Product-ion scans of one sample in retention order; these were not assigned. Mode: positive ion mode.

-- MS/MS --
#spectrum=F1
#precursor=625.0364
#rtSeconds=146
Ion m/z, Relative intensity
622.0289, 100.00
623.0322, 18.04
540.0055, 12.29
558.0168, 4.62
477.9898, 4.60

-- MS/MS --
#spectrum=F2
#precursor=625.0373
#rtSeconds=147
Ion m/z, Relative intensity
622.0285, 100.00
623.0315, 17.43
540.0061, 11.13
558.0155, 4.22
477.9882, 4.08

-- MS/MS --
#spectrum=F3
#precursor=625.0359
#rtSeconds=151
Ion m/z, Relative intensity
622.0287, 100.00
623.0315, 17.32
540.0059, 11.58
477.9890, 4.24

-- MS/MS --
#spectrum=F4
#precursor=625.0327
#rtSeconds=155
Ion m/z, Relative intensity
622.0287, 100.00
623.0319, 16.53
540.0060, 10.62
477.9893, 4.47

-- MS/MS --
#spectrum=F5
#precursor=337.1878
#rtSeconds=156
Ion m/z, Relative intensity
207.0649, 100.00
175.0396, 65.48
147.0461, 26.76
337.1871, 20.51
119.0487, 13.89
208.0669, 13.01
209.0690, 6.54
176.0417, 5.53

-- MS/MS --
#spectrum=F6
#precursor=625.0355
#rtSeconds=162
Ion m/z, Relative intensity
622.0290, 100.00
623.0323, 17.22
540.0057, 11.29
558.0155, 4.32
477.9904, 4.13

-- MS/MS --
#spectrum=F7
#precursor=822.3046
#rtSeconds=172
Ion m/z, Relative intensity
177.0542, 100.00
178.0574, 19.81
339.1069, 17.69
498.1969, 14.05
321.0943, 11.84
160.0936, 9.76
142.0880, 9.28
203.0516, 8.98
145.0280, 6.42
499.2084, 4.99

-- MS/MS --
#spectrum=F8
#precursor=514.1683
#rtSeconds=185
Ion m/z, Relative intensity
514.1710, 100.00
352.1156, 57.52
353.1165, 10.33

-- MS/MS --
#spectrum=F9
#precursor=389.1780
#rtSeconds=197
Ion m/z, Relative intensity
389.1776, 100.00
227.0866, 11.12
327.1724, 5.13

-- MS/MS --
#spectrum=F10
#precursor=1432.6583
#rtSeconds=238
Ion m/z, Relative intensity
1432.6560, 100.00
1372.6223, 8.40
1373.6525, 7.89
1048.5183, 4.47
1270.6040, 3.62

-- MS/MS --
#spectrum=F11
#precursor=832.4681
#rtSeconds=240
Ion m/z, Relative intensity
814.4589, 100.00
754.4367, 87.06
815.4624, 51.46
755.4426, 41.80
592.3829, 28.61
574.3756, 23.99
634.3928, 14.23
593.3903, 13.92
816.4677, 13.46
575.3778, 12.27

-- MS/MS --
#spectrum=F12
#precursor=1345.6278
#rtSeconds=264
Ion m/z, Relative intensity
415.3204, 100.00
416.3246, 29.15
577.3735, 10.02
417.3293, 6.89
295.1037, 5.80
401.3436, 4.82
163.0607, 4.74
578.3784, 4.49

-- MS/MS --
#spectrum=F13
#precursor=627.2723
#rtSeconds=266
Ion m/z, Relative intensity
624.0321, 100.00
542.0120, 20.19
625.0382, 19.45
623.0244, 10.03
543.0165, 6.82
330.0738, 5.87
163.0332, 5.53

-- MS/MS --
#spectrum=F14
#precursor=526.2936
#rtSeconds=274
Ion m/z, Relative intensity
457.2054, 100.00
519.7665, 98.10
416.3551, 63.28
520.2648, 56.84
161.1313, 49.61
457.7043, 32.57
193.0823, 31.05

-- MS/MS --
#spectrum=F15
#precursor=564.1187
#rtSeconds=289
Ion m/z, Relative intensity
273.0756, 100.00
347.0434, 42.92
153.0173, 32.69
365.0554, 29.96
329.0318, 17.70
147.0439, 17.58
295.0581, 14.28
274.0800, 11.96
311.0218, 7.10
305.0326, 6.27

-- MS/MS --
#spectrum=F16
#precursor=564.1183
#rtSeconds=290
Ion m/z, Relative intensity
273.0755, 100.00
153.0181, 43.48
347.0432, 40.65
274.0790, 32.15
365.0535, 31.64
295.0577, 26.76
329.0327, 25.07
147.0426, 22.51
348.0452, 9.24
311.0233, 8.23

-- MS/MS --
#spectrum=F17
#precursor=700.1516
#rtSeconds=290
Ion m/z, Relative intensity
273.0760, 100.00
347.0430, 29.64
365.0556, 26.17
601.1012, 20.46
153.0171, 19.60
274.0768, 17.21
329.0327, 14.09
147.0437, 13.46
583.0898, 8.16
348.0470, 5.98

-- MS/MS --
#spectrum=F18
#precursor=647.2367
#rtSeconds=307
Ion m/z, Relative intensity
647.2377, 100.00
337.1142, 5.07

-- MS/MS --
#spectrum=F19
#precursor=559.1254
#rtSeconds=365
Ion m/z, Relative intensity
165.0184, 100.00
285.0751, 61.38
183.0266, 13.16
166.0206, 9.24
191.0344, 6.79
273.0698, 6.55
286.0777, 6.49
300.9992, 6.49
178.9982, 6.43
147.0358, 5.51

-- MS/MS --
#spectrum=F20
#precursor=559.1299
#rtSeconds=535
Ion m/z, Relative intensity
559.1333, 100.00
225.0555, 5.34

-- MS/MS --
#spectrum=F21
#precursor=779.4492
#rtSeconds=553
Ion m/z, Relative intensity
184.0733, 100.00
653.4390, 51.22
779.4437, 40.53
654.4415, 26.27
655.4494, 7.31
277.1809, 6.86
671.4410, 4.42
125.0008, 4.26
636.4662, 4.09

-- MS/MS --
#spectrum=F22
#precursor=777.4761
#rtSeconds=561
Ion m/z, Relative intensity
777.4753, 100.00
184.0725, 32.57
347.0954, 15.71
203.0532, 5.91
331.1000, 4.82
471.2099, 3.89
775.4595, 3.25

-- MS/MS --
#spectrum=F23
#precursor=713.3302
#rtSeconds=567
Ion m/z, Relative intensity
597.4127, 100.00
598.4138, 37.62
573.4909, 21.85
574.4903, 9.54
575.4902, 5.34
282.2789, 5.21

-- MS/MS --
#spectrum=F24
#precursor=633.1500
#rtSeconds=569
Ion m/z, Relative intensity
633.1498, 100.00
357.0692, 4.18
301.0641, 2.71

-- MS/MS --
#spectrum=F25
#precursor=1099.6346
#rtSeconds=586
Ion m/z, Relative intensity
1099.6373, 100.00

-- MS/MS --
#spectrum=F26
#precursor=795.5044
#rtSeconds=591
Ion m/z, Relative intensity
795.5012, 100.00
736.5318, 46.78
737.5316, 14.82
517.2792, 12.21
613.4775, 11.42
519.2923, 8.51
518.2878, 7.47
601.4464, 6.32
184.0735, 5.83
226.9494, 4.62

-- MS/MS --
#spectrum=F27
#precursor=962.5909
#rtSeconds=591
Ion m/z, Relative intensity
962.5893, 100.00
683.3593, 7.08
681.3456, 4.68
959.5610, 2.40
682.3411, 2.14
799.5345, 2.08
736.5334, 2.06
800.5498, 1.50
278.9797, 1.47
737.5422, 1.35

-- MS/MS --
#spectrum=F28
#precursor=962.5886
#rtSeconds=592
Ion m/z, Relative intensity
962.5895, 100.00
683.3580, 6.59
681.3471, 6.44
736.5367, 3.44
682.3481, 2.53
684.3613, 2.42
737.5362, 1.48
799.5358, 1.48

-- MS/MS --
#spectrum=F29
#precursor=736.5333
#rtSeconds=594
Ion m/z, Relative intensity
736.5331, 100.00
482.3060, 0.83

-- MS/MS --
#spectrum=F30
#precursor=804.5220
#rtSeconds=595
Ion m/z, Relative intensity
736.5325, 100.00
737.5381, 65.33
738.5375, 16.38
758.5074, 4.50

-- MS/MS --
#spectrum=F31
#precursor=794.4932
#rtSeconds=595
Ion m/z, Relative intensity
736.5334, 100.00
737.5378, 52.29
738.5422, 12.68

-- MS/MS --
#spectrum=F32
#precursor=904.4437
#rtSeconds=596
Ion m/z, Relative intensity
736.5328, 100.00
737.5378, 60.01
738.5392, 10.65

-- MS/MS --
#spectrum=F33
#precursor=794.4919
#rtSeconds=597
Ion m/z, Relative intensity
736.5336, 100.00
737.5377, 46.85
738.5381, 10.41

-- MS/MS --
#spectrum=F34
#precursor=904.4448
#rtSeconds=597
Ion m/z, Relative intensity
736.5307, 100.00
737.5366, 61.96
738.5379, 12.83

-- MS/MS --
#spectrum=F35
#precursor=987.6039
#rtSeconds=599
Ion m/z, Relative intensity
987.6012, 100.00
681.3368, 3.91
709.3658, 3.13
736.5334, 2.22

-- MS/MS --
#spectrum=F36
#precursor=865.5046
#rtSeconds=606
Ion m/z, Relative intensity
797.5161, 100.00
798.5223, 56.49
799.5241, 11.66
519.2925, 10.50
800.5278, 4.05

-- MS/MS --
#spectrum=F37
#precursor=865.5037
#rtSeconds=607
Ion m/z, Relative intensity
797.5165, 100.00
798.5236, 49.17
799.5231, 12.14
519.2952, 11.00

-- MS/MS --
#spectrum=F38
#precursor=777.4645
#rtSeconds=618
Ion m/z, Relative intensity
184.0724, 100.00
651.4518, 26.10
777.4676, 22.29
775.4475, 10.46
774.5282, 8.65
652.4680, 8.61
185.0759, 6.48
653.4631, 6.20
775.5508, 4.90
467.2580, 4.76

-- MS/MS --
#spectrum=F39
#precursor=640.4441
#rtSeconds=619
Ion m/z, Relative intensity
640.4443, 100.00
387.2168, 7.77
184.8855, 6.20
284.8109, 5.66

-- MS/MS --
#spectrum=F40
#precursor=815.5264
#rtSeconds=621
Ion m/z, Relative intensity
815.5297, 100.00
812.5022, 6.16
377.2653, 4.96
811.4976, 3.36
813.5071, 1.59

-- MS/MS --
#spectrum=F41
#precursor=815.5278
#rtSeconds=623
Ion m/z, Relative intensity
815.5276, 100.00
377.2674, 6.60
461.2466, 1.69
535.2949, 1.25
378.2726, 0.94
184.0734, 0.63
369.2451, 0.58
399.2496, 0.58
681.5143, 0.51

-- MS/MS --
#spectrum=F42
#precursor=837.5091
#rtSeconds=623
Ion m/z, Relative intensity
837.5112, 100.00
575.5137, 7.23
325.2093, 4.97
206.8956, 4.75
80.9471, 4.21
782.4512, 4.10

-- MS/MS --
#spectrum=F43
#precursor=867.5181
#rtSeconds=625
Ion m/z, Relative intensity
799.5342, 100.00
800.5361, 63.48
801.5434, 13.99
521.3042, 4.55

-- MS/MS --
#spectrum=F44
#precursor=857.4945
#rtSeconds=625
Ion m/z, Relative intensity
799.5324, 100.00
800.5346, 50.10
801.5372, 14.20
521.3043, 4.11

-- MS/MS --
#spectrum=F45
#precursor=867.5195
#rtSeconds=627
Ion m/z, Relative intensity
799.5308, 100.00
800.5353, 52.54
801.5377, 13.81
519.2924, 7.23
521.3054, 4.32
802.5374, 4.10

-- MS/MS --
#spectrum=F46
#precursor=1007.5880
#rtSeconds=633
Ion m/z, Relative intensity
939.6013, 100.00
940.6028, 49.98
941.6042, 12.29
942.6082, 5.32

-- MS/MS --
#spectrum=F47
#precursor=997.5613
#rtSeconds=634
Ion m/z, Relative intensity
939.6014, 100.00
940.6052, 53.08
941.6035, 14.87
942.6070, 4.35

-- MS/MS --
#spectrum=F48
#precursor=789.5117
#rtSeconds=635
Ion m/z, Relative intensity
789.5131, 100.00
511.2883, 10.03
533.2743, 9.77
613.4798, 5.13
787.5490, 4.46
337.2776, 3.57

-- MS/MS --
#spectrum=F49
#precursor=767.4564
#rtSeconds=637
Ion m/z, Relative intensity
767.4596, 100.00
323.1947, 9.49
765.4327, 6.57
325.2131, 6.30
489.2450, 6.24
487.2162, 5.76
467.2499, 5.63
465.2427, 5.42

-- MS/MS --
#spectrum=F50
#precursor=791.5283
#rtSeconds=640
Ion m/z, Relative intensity
791.5267, 100.00
377.2653, 7.52
437.2476, 2.68
378.2704, 1.46

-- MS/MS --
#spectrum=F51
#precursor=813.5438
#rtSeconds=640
Ion m/z, Relative intensity
810.6102, 100.00
811.6056, 34.53
216.9210, 17.69
810.5505, 16.32

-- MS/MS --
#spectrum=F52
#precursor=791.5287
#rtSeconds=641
Ion m/z, Relative intensity
791.5297, 100.00
377.2655, 9.07
262.2506, 4.24
789.5128, 3.83
590.5526, 3.51

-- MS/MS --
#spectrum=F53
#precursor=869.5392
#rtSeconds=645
Ion m/z, Relative intensity
801.5499, 100.00
802.5534, 58.50
803.5547, 13.45
521.3087, 10.90
804.5536, 5.08
561.3043, 4.18

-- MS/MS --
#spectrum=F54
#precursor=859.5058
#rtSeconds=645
Ion m/z, Relative intensity
801.5465, 100.00
802.5496, 58.11
803.5508, 10.64
521.3101, 8.97
804.5610, 4.79

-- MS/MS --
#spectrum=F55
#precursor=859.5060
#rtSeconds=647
Ion m/z, Relative intensity
801.5488, 100.00
802.5512, 72.80
583.2614, 12.48
283.0201, 11.34
605.2316, 11.06
857.5567, 8.79
216.9218, 7.94
226.9535, 7.84
803.5594, 7.18

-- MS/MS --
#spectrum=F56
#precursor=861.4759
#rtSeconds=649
Ion m/z, Relative intensity
861.4762, 100.00
605.2417, 7.17
583.2514, 6.90
859.0695, 6.57
802.5388, 6.02
858.5919, 5.42
859.5763, 4.46
801.5344, 3.95
216.9214, 3.11

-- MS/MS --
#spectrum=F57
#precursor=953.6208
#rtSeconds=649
Ion m/z, Relative intensity
953.6164, 100.00
767.4617, 16.24
768.4549, 6.73
216.9229, 5.22

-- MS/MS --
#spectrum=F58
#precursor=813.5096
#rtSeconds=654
Ion m/z, Relative intensity
813.5087, 100.00
533.2749, 17.55
557.2667, 8.47
558.2678, 6.51
534.2744, 4.98
301.2090, 4.94

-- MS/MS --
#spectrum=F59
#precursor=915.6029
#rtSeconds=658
Ion m/z, Relative intensity
915.6021, 100.00
745.4824, 19.79
148.9963, 11.87
746.4868, 8.92
619.4744, 7.50
659.3699, 3.81
620.4649, 3.55
861.4834, 3.34

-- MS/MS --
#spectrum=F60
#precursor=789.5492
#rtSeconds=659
Ion m/z, Relative intensity
789.5470, 100.00
519.2925, 23.05
520.2941, 6.59
511.3241, 6.21
216.9208, 3.80

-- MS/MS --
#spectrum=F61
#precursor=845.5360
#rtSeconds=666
Ion m/z, Relative intensity
777.5488, 100.00
778.5521, 61.04
779.5543, 16.87
521.3093, 5.76
497.3048, 5.52

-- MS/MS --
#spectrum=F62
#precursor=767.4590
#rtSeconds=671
Ion m/z, Relative intensity
767.4603, 100.00
637.4797, 14.64
638.4844, 10.58
148.9994, 10.49
325.2115, 9.39
487.2220, 9.20
467.2518, 6.30
620.4855, 5.15
489.2338, 5.06
465.2327, 4.74

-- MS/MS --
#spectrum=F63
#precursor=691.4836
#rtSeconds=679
Ion m/z, Relative intensity
691.4830, 100.00
148.9973, 57.47
317.8806, 5.93
167.0058, 5.67
565.4705, 4.82
216.9237, 4.78
583.4736, 4.44
284.1055, 3.56
584.4901, 3.11
282.0501, 3.04

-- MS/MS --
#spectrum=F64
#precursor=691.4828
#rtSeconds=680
Ion m/z, Relative intensity
691.4838, 100.00
148.9963, 81.20
584.4939, 8.78
167.0059, 4.68
226.9518, 4.68
583.4872, 4.57
317.8784, 4.45
295.8971, 4.10
565.4717, 3.33

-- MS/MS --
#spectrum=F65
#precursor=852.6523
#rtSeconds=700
Ion m/z, Relative intensity
852.6568, 100.00
216.9225, 12.26
226.9494, 8.12
783.4724, 4.14
295.8973, 4.09

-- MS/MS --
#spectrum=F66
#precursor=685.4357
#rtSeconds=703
Ion m/z, Relative intensity
685.4355, 100.00

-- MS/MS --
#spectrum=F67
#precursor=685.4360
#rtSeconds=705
Ion m/z, Relative intensity
685.4359, 100.00

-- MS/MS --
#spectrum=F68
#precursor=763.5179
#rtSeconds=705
Ion m/z, Relative intensity
101.0714, 100.00
635.4647, 15.88
317.8755, 9.32
761.4741, 8.19
763.5069, 8.19
216.9221, 7.44

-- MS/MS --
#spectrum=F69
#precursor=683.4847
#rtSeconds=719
Ion m/z, Relative intensity
615.4944, 100.00
616.4949, 42.82
617.5027, 11.88
317.8798, 7.94
559.5147, 7.07

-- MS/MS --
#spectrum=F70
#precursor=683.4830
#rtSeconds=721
Ion m/z, Relative intensity
615.4954, 100.00
616.4992, 49.66
617.5050, 6.67

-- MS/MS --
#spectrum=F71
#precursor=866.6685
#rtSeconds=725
Ion m/z, Relative intensity
866.6680, 100.00
863.4938, 7.34
218.9234, 2.93

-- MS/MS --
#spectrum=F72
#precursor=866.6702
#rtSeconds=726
Ion m/z, Relative intensity
866.6691, 100.00
863.4867, 9.42
226.9520, 4.41
864.5050, 3.06
216.9216, 2.40

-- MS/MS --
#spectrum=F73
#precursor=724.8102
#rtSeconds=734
Ion m/z, Relative intensity
724.8117, 100.00
216.9201, 20.46
709.8060, 16.68
226.9514, 14.96
710.1542, 8.83
90.9757, 8.51

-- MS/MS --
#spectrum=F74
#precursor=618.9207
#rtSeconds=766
Ion m/z, Relative intensity
540.0037, 100.00
558.0090, 47.36
615.5756, 43.95
616.5856, 42.55
475.9924, 36.38
331.9502, 30.88
477.9891, 29.05
368.9508, 26.10
455.9855, 25.39
393.9733, 19.23

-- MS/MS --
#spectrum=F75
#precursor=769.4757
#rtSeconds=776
Ion m/z, Relative intensity
769.4753, 100.00
767.4598, 17.44
325.2079, 16.08
489.2344, 14.98
226.9525, 9.72
467.2472, 8.20
158.9656, 5.99
170.9801, 5.31
490.2458, 4.36
317.8759, 4.31

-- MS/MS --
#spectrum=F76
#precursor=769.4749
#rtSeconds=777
Ion m/z, Relative intensity
769.4754, 100.00
767.4617, 23.39
325.2094, 14.82
467.2503, 12.24
489.2306, 11.81
468.2591, 6.87
226.9499, 6.02
216.9219, 5.13
490.2318, 3.77
317.8764, 3.62

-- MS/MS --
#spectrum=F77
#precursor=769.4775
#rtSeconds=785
Ion m/z, Relative intensity
769.4721, 100.00
467.2495, 15.75
325.2123, 13.31
489.2369, 12.12
767.4622, 10.05
195.0024, 7.01
170.9777, 5.35
226.9498, 4.09
490.2350, 3.12
200.9517, 2.55

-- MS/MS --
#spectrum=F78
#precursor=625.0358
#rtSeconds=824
Ion m/z, Relative intensity
622.0291, 100.00
623.0317, 18.36
540.0062, 11.03
477.9888, 4.50

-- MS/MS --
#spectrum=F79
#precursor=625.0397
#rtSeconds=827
Ion m/z, Relative intensity
622.0290, 100.00
623.0317, 17.55
540.0052, 10.53
477.9893, 4.05

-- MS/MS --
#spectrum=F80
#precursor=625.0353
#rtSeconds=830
Ion m/z, Relative intensity
622.0284, 100.00
623.0313, 18.64
540.0052, 10.77
477.9895, 4.19

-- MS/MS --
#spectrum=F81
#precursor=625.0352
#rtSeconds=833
Ion m/z, Relative intensity
622.0292, 100.00
623.0323, 17.55
540.0060, 11.79
558.0168, 4.94
477.9888, 4.82

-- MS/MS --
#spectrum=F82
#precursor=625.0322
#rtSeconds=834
Ion m/z, Relative intensity
622.0287, 100.00
623.0320, 18.25
540.0060, 10.99
477.9900, 4.38

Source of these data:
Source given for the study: food metagenome
Acquired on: maXis
Preparation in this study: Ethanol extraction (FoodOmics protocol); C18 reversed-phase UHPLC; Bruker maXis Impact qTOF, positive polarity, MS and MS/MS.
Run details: extract: ethanol; method: C18 reversed-phase UHPLC, maXis Impact, positive mode; material: tomato
Title: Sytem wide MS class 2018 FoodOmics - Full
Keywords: GFOP, MS course project, food, beverage, tomato, tea
Accession: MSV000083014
